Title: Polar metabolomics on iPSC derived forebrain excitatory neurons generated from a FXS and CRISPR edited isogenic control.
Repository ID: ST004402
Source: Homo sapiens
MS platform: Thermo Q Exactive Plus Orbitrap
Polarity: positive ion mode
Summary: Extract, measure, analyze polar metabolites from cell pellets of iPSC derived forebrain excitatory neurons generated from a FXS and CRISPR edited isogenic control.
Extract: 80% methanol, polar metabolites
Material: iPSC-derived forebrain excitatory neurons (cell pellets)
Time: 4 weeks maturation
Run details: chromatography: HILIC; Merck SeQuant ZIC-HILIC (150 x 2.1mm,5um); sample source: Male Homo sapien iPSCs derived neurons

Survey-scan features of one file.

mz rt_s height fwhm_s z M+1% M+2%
184.073 118 1.3e6 24 - - -
81.394 118 1.1e6 13 - - -
746.568 118 1.0e6 17 1 48 -
300.199 118 8.4e5 10 2 34 -
84.620 118 7.4e5 13 - - -
84.285 118 6.9e5 13 - - -
718.538 118 6.6e5 14 1 43 -
754.537 118 6.5e5 11 1 49 -
746.605 118 6.3e5 18 - - -
728.522 118 5.3e5 11 1 53 -
449.312 119 5.3e6 10 1 28 5
393.286 119 3.6e6 10 1 24 3
376.259 119 2.4e6 10 1 23 -
444.332 119 1.6e6 10 1 27 -
400.306 119 1.5e6 10 1 27 -
488.358 119 8.4e5 11 1 26 -
336.228 119 6.4e5 10 - - -
378.212 119 5.2e5 10 - - -
356.279 121 1.4e6 9 1 25 -
237.112 121 7.7e5 10 - - -
295.190 121 5.8e5 7 - - -
415.211 121 5.4e5 10 - - -
387.180 122 3.5e7 10 1 25 3
404.206 122 1.1e7 10 1 27 3
105.070 122 5.2e6 10 1 8 -
432.238 122 4.2e6 9 1 27 5
267.123 122 3.3e6 10 1 13 -
121.065 122 2.1e6 10 1 10 -
119.049 122 1.6e6 13 1 11 -
118.065 122 9.3e5 11 - - -
369.169 122 8.4e5 9 - - -
281.102 122 8.2e5 10 - - -
243.183 124 2.3e6 10 2 26 -
219.138 124 2.0e6 14 1 16 -
98.984 124 9.6e5 4 - - -
532.340 124 8.6e5 11 1 31 -
97.065 124 6.8e5 26 - - -
334.186 124 5.1e5 10 - - -
97.028 124 5.1e5 8 - - -
530.324 125 3.1e6 11 1 32 -
316.212 125 2.2e6 11 1 22 -
283.117 125 2.1e6 13 1 15 -
520.509 125 1.7e6 21 1 36 -
403.175 125 8.4e5 14 1 32 -
91.055 125 7.5e5 16 - - -
548.540 125 5.3e5 36 - - -
703.574 127 4.8e6 16 1 41 10
492.125 127 1.4e6 16 - - -
98.985 127 1.3e6 8 - - -
528.308 127 7.9e5 13 1 38 -
176.995 127 7.7e5 8 - - -
140.011 127 5.2e5 10 - - -
117.535 127 5.1e5 10 - - -
470.143 128 2.2e8 11 1 21 3
206.104 128 3.8e7 11 1 10 -
136.062 128 1.3e7 11 1 6 -
265.047 128 9.8e6 11 1 10 2
939.279 128 6.5e6 8 1 39 13
254.159 128 1.4e6 10 - - -
255.159 128 1.4e6 10 1 14 -
298.186 128 1.1e6 10 - - -
207.101 128 8.0e5 13 - - -
97.029 128 7.9e5 6 - - -
269.138 128 5.9e5 11 - - -
237.133 128 5.6e5 10 - - -
284.206 129 1.6e8 8 1 13 2
267.180 129 1.3e7 8 1 12 1
502.292 129 4.4e6 11 1 27 -
328.233 129 2.4e6 8 1 15 -
401.159 129 6.8e5 16 1 21 -
312.238 129 6.5e5 8 - - -
240.180 131 3.3e8 8 1 11 1
223.154 131 8.9e7 8 1 11 1
103.076 131 2.7e7 8 1 5 -
147.102 131 1.3e7 8 1 7 -
268.212 131 3.7e6 6 1 14 -
191.128 131 1.5e6 8 - - -
279.093 131 1.4e6 11 1 19 -
731.606 131 1.2e6 21 1 45 14
241.178 131 1.2e6 8 - - -
89.060 131 1.1e6 7 - - -
241.164 131 9.4e5 8 - - -
524.371 131 9.3e5 13 1 28 -
177.112 131 8.5e5 8 - - -
454.293 131 7.2e5 11 1 18 -
480.308 131 6.5e5 11 - - -
205.155 131 5.8e5 11 - - -
289.162 132 3.2e6 13 1 11 -
245.136 132 2.0e6 11 1 11 -
520.340 132 1.5e6 11 1 42 -
522.356 132 1.2e6 13 1 36 -
305.136 132 8.9e5 11 - - -
544.340 132 7.2e5 13 1 43 -
261.110 132 5.6e5 9 - - -
496.340 135 2.9e6 13 1 26 -
123.081 135 1.3e6 24 - - -
494.324 136 7.5e5 11 1 22 -
253.164 138 3.9e6 9 1 12 -
177.127 138 2.2e6 9 1 14 -
270.191 139 2.8e6 9 1 15 -
209.138 141 4.5e7 7 1 10 1
226.165 141 5.2e6 9 1 9 -
226.180 141 3.1e6 9 1 15 -
133.086 141 1.5e6 10 1 5 -
89.060 141 1.1e6 10 - - -
130.086 141 5.4e5 10 - - -
86.097 142 8.6e6 17 - - -
231.120 142 1.9e6 10 1 9 -
244.191 142 1.3e6 7 1 16 -
163.112 142 5.8e5 12 - - -
165.031 144 1.8e6 7 - - -
309.148 144 1.2e6 7 1 13 -
343.295 144 6.3e5 9 1 27 -
104.107 145 1.0e7 17 - - -
165.112 145 2.8e6 7 1 7 -
302.196 149 1.8e6 7 1 16 -
192.159 149 1.2e6 9 1 8 -
239.149 151 1.4e6 6 1 13 -
174.149 151 1.3e6 40 - - -
220.097 151 8.9e5 7 1 15 -
239.139 151 8.3e5 16 - - -
116.071 151 7.7e5 34 - - -
104.107 152 1.5e7 9 - - -
195.123 154 1.9e6 16 1 9 -
114.092 158 2.5e7 13 1 6 -
90.092 158 7.3e5 27 - - -
118.086 159 1.0e7 50 - - -
86.097 159 8.6e6 13 - - -
105.111 159 1.1e6 147 - - -
73.077 159 7.4e5 17 - - -
120.102 159 5.4e5 20 - - -
400.101 161 1.8e7 46 1 15 2
422.083 161 6.4e5 51 - - -
181.026 162 1.0e6 12 - - -
95.061 165 5.7e5 49 - - -
338.145 167 2.5e6 25 1 16 -
104.107 170 1.6e7 6 - - -
87.100 170 5.8e5 95 - - -
332.331 171 9.1e5 33 1 25 -
73.077 174 8.4e5 13 - - -
104.107 175 1.6e7 14 1 0 -
151.096 175 9.5e5 17 - - -
186.112 177 5.3e5 46 - - -
86.097 181 9.5e6 33 - - -
74.097 181 3.9e6 25 - - -
73.077 181 9.2e5 38 - - -
97.076 181 6.3e5 51 - - -
224.114 183 1.3e7 17 1 10 1
154.072 183 1.7e6 17 1 6 -
104.107 188 1.3e7 10 - - -
202.180 191 1.3e6 25 1 15 -
95.061 194 5.3e5 12 - - -
355.063 197 5.3e5 17 1 21 -
123.055 199 1.4e7 14 1 7 -
250.107 199 5.8e5 30 1 19 -
178.123 200 1.9e7 46 1 13 -
74.097 201 3.9e6 9 - - -
88.076 201 2.4e6 74 - - -
90.092 201 8.6e5 35 - - -
167.093 206 8.0e5 17 1 10 -
104.107 207 1.4e7 32 - - -
86.097 207 6.2e6 10 - - -
216.123 210 1.4e6 27 - - -
116.071 213 7.3e5 15 - - -
88.076 216 2.5e6 20 - - -
178.123 217 2.5e7 39 1 12 1
246.170 217 4.2e6 28 1 13 -
120.102 217 7.0e5 61 - - -
86.097 219 6.1e6 17 - - -
73.077 219 9.5e5 19 - - -
121.040 220 5.2e5 7 - - -
152.071 223 1.2e6 6 - - -
121.040 226 7.7e5 15 1 6 -
116.071 226 7.0e5 16 - - -
134.060 230 7.9e5 13 1 9 -
170.081 232 2.5e7 16 1 9 1
86.097 232 6.0e6 16 - - -
152.071 232 4.1e6 16 1 8 -
157.170 233 5.7e5 33 1 11 -
88.076 235 2.4e6 9 - - -
226.118 238 1.6e6 28 1 11 -
168.066 238 6.3e5 17 1 10 -
74.097 239 4.2e6 29 - - -
73.077 239 1.0e6 9 - - -
150.055 239 8.3e5 19 1 10 -
102.092 242 9.7e5 146 - - -
150.112 243 1.0e6 22 1 8 -
116.071 243 6.5e5 10 - - -
232.154 246 1.6e7 26 1 12 1
144.102 252 6.6e5 33 1 8 -
72.081 258 5.5e5 20 - - -
104.107 259 1.2e7 10 - - -
112.087 259 9.5e5 139 - - -
95.061 259 6.1e5 28 - - -
128.954 259 5.8e5 61 - - -
90.092 261 9.4e5 78 - - -
97.076 261 8.5e5 110 - - -
186.112 261 5.7e5 23 - - -
222.116 262 6.8e5 20 1 12 -
98.072 265 1.3e6 56 - - -
110.072 265 6.0e5 122 - - -
73.077 269 1.0e6 6 - - -
200.092 272 3.6e7 20 1 10 1
116.071 272 2.8e6 27 1 6 -
154.086 272 5.3e5 22 - - -
120.102 275 7.2e5 22 - - -
220.118 277 2.3e7 22 1 9 1
74.097 277 4.4e6 10 - - -
242.100 277 2.6e6 25 1 11 -
202.107 277 1.7e6 52 1 9 -
73.077 277 9.4e5 10 - - -
245.095 282 6.1e5 26 - - -
212.102 282 5.5e5 22 - - -
86.097 285 3.4e6 7 - - -
73.077 285 1.0e6 19 - - -
136.048 287 5.5e5 13 - - -
114.066 288 1.8e7 16 1 4 -
88.076 288 2.5e6 7 - - -
74.097 290 4.7e6 14 - - -
118.065 290 1.5e6 6 - - -
112.087 290 8.1e5 53 - - -
218.139 291 5.3e6 20 1 11 -
104.107 293 1.0e7 16 - - -
103.055 293 8.6e6 6 1 10 -
91.055 293 8.0e5 6 - - -
118.065 295 5.4e6 6 - - -
131.049 297 2.3e6 7 1 10 -
120.081 298 2.1e8 14 1 0 -
103.055 298 1.5e7 11 1 8 -
149.060 298 3.1e6 14 1 11 -
91.055 298 1.6e6 13 1 9 -
194.085 298 8.3e5 30 - - -
166.086 300 2.2e8 14 1 10 -
121.084 300 1.8e7 14 1 4 -
144.081 300 3.9e6 13 1 12 -
190.086 300 2.3e6 14 1 11 -
107.049 300 1.6e6 14 1 9 -
167.083 300 7.9e5 14 - - -
188.068 300 6.4e5 13 - - -
207.113 300 5.2e5 16 - - -
210.050 301 1.4e6 23 1 15 -
120.068 301 5.1e5 14 - - -
250.051 303 1.9e6 32 - - -
166.080 303 1.2e6 16 - - -
120.084 303 1.1e6 13 1 11 15
104.107 304 1.2e7 13 - - -
74.097 304 4.7e6 14 - - -
86.097 304 4.6e6 27 - - -
171.113 304 3.6e6 195 - - -
168.069 304 2.1e6 45 1 5 -
156.042 304 9.7e5 24 - - -
166.080 304 6.6e5 9 - - -
220.040 304 5.1e5 6 - - -
88.076 305 4.0e6 33 1 5 -
234.077 307 4.4e6 37 1 8 5
208.064 307 7.9e5 20 1 10 -
120.077 307 6.8e5 6 - - -
137.046 308 8.6e5 6 - - -
112.051 310 1.8e6 6 - - -
144.066 311 6.2e5 20 - - -
159.028 313 5.2e5 17 - - -
136.062 316 1.9e6 29 - - -
98.072 316 9.5e5 10 - - -
104.107 317 1.1e7 30 - - -
112.051 317 2.8e6 15 1 5 -
137.046 317 1.9e6 13 - - -
73.077 317 8.1e5 10 - - -
95.061 319 6.8e5 46 1 7 -
86.097 323 9.0e6 9 1 7 -
104.071 323 1.1e6 30 - - -
276.196 323 9.8e5 204 - - -
98.072 323 8.5e5 20 - - -
116.071 323 8.5e5 12 - - -
110.072 323 7.2e5 19 - - -
72.081 323 6.9e5 25 - - -
90.092 324 1.0e6 29 - - -
174.076 326 1.0e6 14 1 7 -
74.097 330 5.3e6 20 1 5 -
95.061 330 8.0e5 12 - - -
118.086 332 1.7e7 149 - - -
88.076 332 3.9e6 11 - - -
470.143 332 7.5e5 9 - - -
220.118 332 7.0e5 4 - - -
100.112 332 5.9e5 199 - - -
116.071 333 9.6e5 33 - - -
124.087 333 7.2e5 20 - - -
73.077 334 9.3e5 13 - - -
95.061 336 1.0e6 14 - - -
180.077 337 3.1e6 17 1 10 -
83.061 337 1.3e6 14 - - -
738.288 337 9.7e5 27 1 53 -
284.163 337 9.2e5 18 - - -
198.087 339 2.4e8 16 1 9 -
110.072 339 1.8e7 16 1 5 -
156.077 339 5.4e6 16 1 8 -
436.186 339 5.0e6 14 1 17 -
152.082 339 3.8e6 16 1 8 -
199.084 339 2.4e6 16 - - -
450.193 339 1.2e6 14 1 21 -
93.045 339 8.2e5 14 - - -
204.123 340 1.8e7 18 - - -
198.079 342 1.5e6 16 1 7 -
715.303 343 1.7e6 18 1 43 26
198.080 343 1.1e6 11 - - -
239.106 344 5.3e8 20 1 8 4
477.204 344 5.4e7 18 1 19 8
205.126 344 1.8e6 17 - - -
86.097 346 7.8e7 4 1 5 -
240.104 346 3.1e6 20 - - -
132.096 346 7.9e5 10 - - -
132.106 347 8.5e5 16 - - -
86.097 349 1.0e8 10 1 6 -
370.200 349 8.7e6 17 1 16 5
241.110 349 3.5e6 20 1 8 -
242.105 349 2.1e6 20 - - -
239.090 349 1.3e6 18 - - -
239.086 349 7.4e5 20 - - -
80.050 349 6.4e5 13 - - -
173.128 349 5.9e5 18 - - -
132.102 350 1.5e8 17 1 7 -
133.099 350 5.3e5 14 - - -
86.097 351 1.0e8 6 1 6 -
171.149 353 2.6e6 240 - - -
533.124 353 1.1e6 16 1 51 -
144.982 353 8.9e5 6 - - -
771.222 353 5.2e5 13 - - -
237.091 353 5.2e5 11 - - -
975.382 354 5.4e5 26 - - -
737.285 356 2.9e6 27 - - -
130.159 356 2.0e6 10 1 11 -
499.186 357 4.4e6 31 1 17 10
146.060 357 1.6e6 7 1 12 -
104.053 357 1.3e6 14 - - -
150.058 359 1.0e7 14 1 5 5
133.032 359 3.8e6 14 1 5 5
443.195 359 3.7e6 11 1 20 4
277.062 359 2.7e6 31 - - -
214.091 359 9.5e5 65 1 9 -
204.087 359 8.3e5 19 - - -
188.071 360 3.6e7 14 1 12 1
205.097 360 2.1e7 16 1 9 -
261.088 360 9.7e6 37 1 8 4
130.159 360 2.8e6 16 - - -
87.100 360 2.7e6 6 - - -
159.092 360 1.0e6 17 1 11 -
248.149 360 5.2e5 16 - - -
144.081 361 7.8e5 14 1 12 -
118.065 361 7.8e5 16 - - -
132.081 361 6.3e5 14 1 10 -
472.176 361 5.4e5 13 1 17 -
283.070 363 6.5e5 20 1 8 -
418.112 366 3.2e6 22 1 16 3
131.118 366 2.3e6 17 - - -
147.113 366 1.0e6 33 - - -
74.097 369 4.4e6 40 - - -
113.108 369 6.7e5 40 - - -
139.050 370 1.6e6 16 1 7 -
116.071 373 9.7e5 16 - - -
73.077 374 7.2e5 35 - - -
127.087 374 7.2e5 68 - - -
112.087 374 5.7e5 56 - - -
206.104 376 8.0e6 26 1 10 -
115.087 376 5.7e5 48 1 8 -
107.061 376 5.6e5 33 - - -
136.062 377 2.7e6 36 1 5 4
98.072 377 7.4e5 51 - - -
74.097 380 4.6e6 9 - - -
88.076 380 2.8e6 56 - - -
231.097 382 7.5e5 17 1 12 -
128.954 383 6.6e5 17 - - -
118.086 385 2.1e7 36 1 6 -
72.081 386 4.5e6 6 - - -
72.081 389 1.3e7 4 - - -
104.071 390 1.2e6 32 - - -
127.050 392 1.7e6 19 - - -
81.045 392 5.5e5 25 - - -
194.118 393 1.2e6 194 - - -
72.081 395 5.4e7 9 1 6 -
74.097 395 4.1e6 12 - - -
118.091 395 7.8e5 17 1 11 22
174.076 396 9.4e5 20 1 9 -
162.050 396 6.9e5 14 - - -
118.086 398 1.2e8 14 1 6 -
72.081 398 6.3e7 6 1 0 -
132.102 398 2.2e6 27 - - -
117.074 399 1.3e6 4 - - -
159.113 399 5.8e5 17 - - -
72.081 401 5.8e7 6 1 0 -
118.083 401 8.1e5 13 1 10 -
70.066 402 6.5e6 4 - - -
113.108 402 8.2e5 19 - - -
104.107 403 8.0e6 68 - - -
97.076 403 6.1e5 35 - - -
90.092 408 1.4e6 60 - - -
116.066 409 3.5e6 10 - - -
138.053 409 1.4e6 19 - - -
116.082 409 1.2e6 7 - - -
70.066 411 3.8e7 9 1 0 -
116.078 411 1.1e6 20 - - -
116.063 411 5.1e5 13 - - -
